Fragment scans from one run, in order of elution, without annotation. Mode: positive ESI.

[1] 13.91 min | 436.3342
```text
436.3393   1.00
419.3428   0.03
419.3224   0.03
419.3043   0.05
401.2319   0.03
391.2839   0.39
376.1920   0.07
376.0183   0.03
353.2047   0.01
349.1961   0.04
348.0379   0.02
335.2036   0.01
279.1616   0.06
271.9874   0.02
271.9704   0.03
263.0534   0.04
167.0345   0.04
149.0235   0.37
113.1343   0.01
102.1289   0.11
89.1160   0.02
88.1135   0.18
```

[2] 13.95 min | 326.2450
```text
326.2491   0.95
309.2334   0.11
309.2176   0.09
309.1761   0.05
309.1464   0.05
309.1272   0.03
308.2021   0.03
284.1275   0.05
266.1452   0.06
266.0303   0.04
265.9873   0.05
265.9560   0.17
243.1221   0.07
225.1558   0.05
225.0860   0.09
199.1461   0.04
181.0148   0.05
127.0880   0.05
107.9657   0.04
89.1167   0.08
88.1134   1.00
84.0824   0.04
```

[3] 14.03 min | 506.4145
```text
506.4196   0.93
471.2221   0.04
423.2430   0.02
116.1436   1.00
102.1290   0.08
88.1132   0.39
```

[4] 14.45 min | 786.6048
```text
786.5962   1.00
743.4592   0.01
645.4811   0.02
184.0726   0.15
```

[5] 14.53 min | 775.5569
```text
775.5479   1.00
772.8722   0.01
732.5522   0.01
732.5245   0.02
732.4907   0.05
715.5055   0.01
715.4578   0.17
715.3998   0.01
715.2186   0.02
715.0582   0.01
706.3364   0.01
634.5302   0.06
634.4980   0.01
445.2013   0.02
413.2809   0.02
391.2800   0.01
386.2749   0.04
385.2804   0.05
385.2086   0.02
385.1805   0.03
185.0755   0.01
184.0742   0.06
```

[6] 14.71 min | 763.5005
```text
763.5067   1.00
720.4652   0.03
622.4891   0.17
600.5049   0.07
578.5299   0.03
413.2652   0.02
185.0757   0.06
184.0732   0.38
164.0054   0.02
```

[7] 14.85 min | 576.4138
```text
576.4098   1.00
559.4056   0.02
559.3770   0.22
532.2888   0.03
532.2074   0.04
516.1814   0.01
516.1365   0.02
491.2486   0.01
489.2780   0.01
462.9841   0.02
447.2586   0.06
447.2356   0.02
414.2655   0.02
413.3049   0.02
413.2803   0.02
277.2175   0.05
233.1878   0.03
186.1633   0.02
165.0878   0.01
133.0849   0.02
102.1286   0.09
88.1135   0.02
```

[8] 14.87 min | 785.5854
```text
785.5873   1.00
767.4410   0.01
726.4984   0.01
725.5417   0.01
725.5031   0.01
666.4925   0.01
628.5368   0.02
602.5086   0.01
600.5002   0.03
185.0757   0.01
184.0726   0.13
```

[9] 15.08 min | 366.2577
```text
279.0928   1.00
223.1079   0.03
201.0450   0.11
88.1131   0.52
```

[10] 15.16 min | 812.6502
```text
795.6249   0.08
769.4783   0.03
753.5816   0.02
753.4924   0.06
727.5649   0.03
671.4959   0.05
629.5169   0.02
627.5325   1.00
341.3033   0.08
197.0796   0.09
185.0748   0.03
184.0725   0.26
```

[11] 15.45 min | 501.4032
```text
501.4051   1.00
419.2424   0.02
414.2434   0.01
413.2666   0.10
413.2475   0.01
111.0903   0.03
102.1292   0.14
88.1133   0.20
```

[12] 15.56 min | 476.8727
```text
416.9780   1.00
398.9640   0.78
356.9373   0.18
88.1157   0.83
59.0625   0.30
```

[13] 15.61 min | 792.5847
```text
792.5818   1.00
734.5713   0.01
651.5316   0.10
184.0725   0.13
```

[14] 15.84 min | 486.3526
```text
486.3504   1.00
469.4293   0.01
399.2467   0.03
399.2270   0.01
269.0994   0.01
102.1298   0.02
88.1135   0.25
59.0645   0.02
```

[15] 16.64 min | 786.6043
```text
786.5965   1.00
743.4643   0.01
645.4818   0.02
184.0729   0.15
```

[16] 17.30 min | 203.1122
```text
203.1127   0.53
186.1076   0.05
162.0078   0.02
161.9773   0.02
161.0938   0.03
161.0652   0.06
144.0333   0.03
143.0546   1.00
143.0205   0.16
142.9747   0.09
102.1286   0.35
102.0916   0.20
101.9508   0.23
101.0090   0.57
84.0026   0.02
82.9991   0.70
71.9540   0.02
60.0838   0.04
60.0475   0.04
```

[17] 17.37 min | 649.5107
```text
649.5026   0.37
631.5972   0.04
562.4016   1.00
88.1131   0.15
```

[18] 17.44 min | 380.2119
```text
380.2149   0.86
363.3116   0.08
338.9638   0.07
338.2121   0.02
319.9982   0.13
319.8792   0.09
297.1872   0.04
297.1664   0.07
285.9454   0.04
279.0936   0.67
259.9385   0.50
256.9657   0.05
251.0452   0.09
201.0470   0.06
195.1220   0.07
102.1285   1.00
98.9755   0.04
88.1148   0.18
60.0818   0.03
```

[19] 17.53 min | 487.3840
```text
470.4813   0.07
457.0017   0.14
443.1204   0.12
427.3206   0.32
413.2979   0.09
383.0255   0.16
341.0202   0.29
340.1606   0.08
339.0326   0.33
329.2474   0.14
323.0221   0.14
322.9977   0.14
317.2100   0.22
296.1649   0.08
284.9708   0.08
269.1023   0.11
265.0071   0.07
262.9507   0.22
102.1273   0.31
97.0800   0.10
97.0703   0.10
88.1133   1.00
```

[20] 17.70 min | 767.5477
```text
767.5478   1.00
750.5211   0.03
685.4347   0.03
669.4759   0.01
652.5341   0.04
626.5200   0.28
625.5112   0.02
185.0762   0.01
184.0736   0.02
```

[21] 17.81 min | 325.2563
```text
325.2602   0.73
308.2584   0.08
308.2443   0.12
306.8917   0.11
283.1793   0.09
266.1858   0.07
242.1864   0.21
242.1579   0.09
240.1751   0.06
238.1848   0.06
238.1537   0.24
224.1738   0.06
224.1425   0.08
224.1169   0.08
223.1090   0.15
220.9706   0.17
204.9551   0.08
196.1446   0.05
127.0885   0.07
102.1256   0.05
88.1135   1.00
84.0830   0.06
```

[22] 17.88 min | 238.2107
```text
238.2116   0.16
221.1540   0.06
196.1438   0.05
196.1070   0.02
154.0951   0.03
136.9237   0.04
109.0424   0.02
89.1172   0.05
88.1129   1.00
84.0837   0.04
```

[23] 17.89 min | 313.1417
```text
313.1402   0.60
294.9117   0.02
254.1505   0.02
239.0654   0.06
205.0840   0.33
164.9221   0.05
149.0234   1.00
102.1270   0.05
91.0542   0.77
88.1160   0.11
65.0418   0.06
```

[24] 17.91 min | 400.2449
```text
383.2877   0.12
383.2736   0.23
381.9633   0.02
339.9740   0.07
313.1919   0.02
271.1646   0.08
271.1502   0.21
165.0909   0.06
121.0624   0.03
102.1283   0.03
88.1138   1.00
88.0766   0.04
74.0975   0.04
```

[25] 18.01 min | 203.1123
```text
203.1096   0.39
185.0825   0.03
161.0893   0.03
161.0635   0.07
144.0603   0.04
144.0205   0.03
143.0551   0.91
143.0196   0.18
125.0455   0.02
125.0211   0.03
111.0004   0.02
102.1251   0.02
101.9483   0.08
101.0086   0.88
98.0946   0.02
82.9988   1.00
70.0668   0.06
```

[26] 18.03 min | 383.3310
```text
383.3311   1.00
339.0032   0.07
324.1867   0.02
322.9914   0.16
278.9674   0.05
263.0334   0.03
262.9578   0.02
260.9926   0.03
256.9987   0.03
256.9606   0.04
234.9782   0.02
219.0233   0.02
218.9565   0.02
218.9442   0.03
218.9069   0.03
216.9714   0.03
202.9689   0.03
174.9236   0.03
172.9795   0.08
130.9328   0.11
112.9210   0.03
88.1127   0.03
```

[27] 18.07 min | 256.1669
```text
256.1661   0.44
239.1810   0.03
239.1423   1.00
221.1574   0.03
214.1535   0.07
214.1084   0.03
197.0943   0.03
193.1146   0.05
163.0738   0.55
155.0409   0.06
154.9768   0.14
136.9218   0.04
133.0903   0.05
133.0816   0.03
127.0892   0.19
117.0914   0.04
113.9532   0.06
105.0340   0.25
89.0608   0.05
85.0421   0.05
77.0401   0.04
59.0545   0.06
```

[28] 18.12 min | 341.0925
```text
341.0929   1.00
305.0677   0.05
296.9525   0.06
296.8823   0.03
281.1545   0.03
280.9684   0.06
265.0571   0.06
258.9599   0.04
247.0532   0.04
229.0357   0.04
221.0466   0.04
220.9454   0.07
219.0108   0.04
196.9420   0.03
194.9209   0.05
182.0739   0.04
165.0724   0.04
158.9019   0.08
153.0661   0.03
132.9294   0.03
102.1272   0.03
84.0782   0.04
```

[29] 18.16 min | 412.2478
```text
412.2473   1.00
395.3885   0.05
393.9291   0.03
377.1826   0.03
351.9806   0.05
351.9208   0.02
351.8811   0.02
333.9400   0.02
325.2959   0.05
325.2816   0.13
325.2258   0.02
315.9476   0.03
310.8778   0.03
307.9278   0.02
291.9544   0.02
291.9098   0.03
289.9785   0.04
283.1696   0.03
223.1198   0.04
100.1136   0.52
88.1158   0.18
83.0861   0.07
```

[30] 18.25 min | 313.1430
```text
313.1463   0.51
296.2118   0.02
296.1942   0.04
296.1330   0.03
294.8774   0.02
271.9678   0.04
253.0814   0.03
253.0477   0.03
212.1452   0.06
205.0840   0.33
192.8831   0.03
184.1042   0.02
183.0944   0.02
149.0230   1.00
121.0264   0.02
102.1297   0.02
91.0546   0.73
88.1135   0.05
65.0413   0.04
```

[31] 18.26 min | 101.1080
```text
101.1096   1.00
84.0916   0.21
59.0633   0.32
56.0602   0.11
55.0602   0.06
54.0451   0.02
```

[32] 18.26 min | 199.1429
```text
199.1440   1.00
180.9787   0.26
158.0495   0.03
158.0122   0.04
157.9950   0.03
157.9728   0.57
157.0996   0.14
140.0025   0.20
138.9615   0.11
129.1018   0.04
116.9476   0.25
115.0518   0.09
113.9839   0.08
99.0097   0.04
98.9747   0.51
98.9619   0.14
97.9910   0.08
97.0441   0.04
85.9412   0.11
57.9370   0.12
56.9666   0.05
54.9875   0.07
```

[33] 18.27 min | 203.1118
```text
203.1148   0.44
186.1103   0.06
185.0816   0.11
143.0559   0.90
143.0176   0.15
142.9757   0.07
125.0266   0.07
120.9400   0.07
119.0174   0.09
102.9716   0.02
101.9507   0.07
101.0093   0.65
82.9989   1.00
```

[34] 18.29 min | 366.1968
```text
366.2015   0.31
349.2107   0.03
324.1968   0.06
324.1790   0.03
314.9248   0.07
306.0686   0.03
281.2277   0.05
279.0942   1.00
263.0092   0.05
262.0225   0.10
245.9793   0.04
218.0387   0.02
201.0419   0.12
157.9624   0.13
154.9323   0.05
139.9548   0.04
127.0915   0.03
88.1127   0.36
84.0809   0.02
```

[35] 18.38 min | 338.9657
```text
338.9658   1.00
279.0869   0.02
279.0757   0.04
279.0499   0.06
279.0319   0.03
278.9355   0.03
260.9544   0.03
256.9971   0.02
256.9639   0.72
256.1262   0.06
252.1726   0.03
219.0553   0.11
219.0161   0.26
214.9560   0.03
180.9764   0.05
174.9404   0.05
159.0349   0.02
158.9951   0.37
154.9336   0.03
102.1279   0.03
98.9760   0.22
88.1124   0.02
```

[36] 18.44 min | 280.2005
```text
280.2009   0.33
262.1461   0.05
238.1527   0.10
220.0909   0.15
220.0564   0.17
220.0183   0.09
219.0874   0.08
219.0509   0.07
219.0155   0.06
202.0487   0.23
201.0477   0.09
160.0357   0.36
159.9992   0.29
159.0326   0.42
158.9954   0.37
150.0254   0.10
149.0221   0.10
99.9792   0.25
98.9764   1.00
88.1153   0.05
84.0815   0.05
54.9892   0.05
```

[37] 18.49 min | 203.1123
```text
203.1123   0.39
186.0845   0.03
185.0927   0.04
168.0999   0.03
162.0040   0.02
161.0631   0.08
143.0549   0.92
143.0348   0.03
143.0186   0.18
142.9252   0.02
125.0270   0.04
111.0056   0.04
103.0090   0.08
102.9642   0.09
102.0929   0.03
101.9767   0.08
101.9481   0.05
101.0096   0.66
85.0004   0.02
83.9975   0.03
83.0301   0.03
82.9993   1.00
```

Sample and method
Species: Mus musculus
Genotype: db/db
Enos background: +/+
Material: kidney
Health: diabetic
Data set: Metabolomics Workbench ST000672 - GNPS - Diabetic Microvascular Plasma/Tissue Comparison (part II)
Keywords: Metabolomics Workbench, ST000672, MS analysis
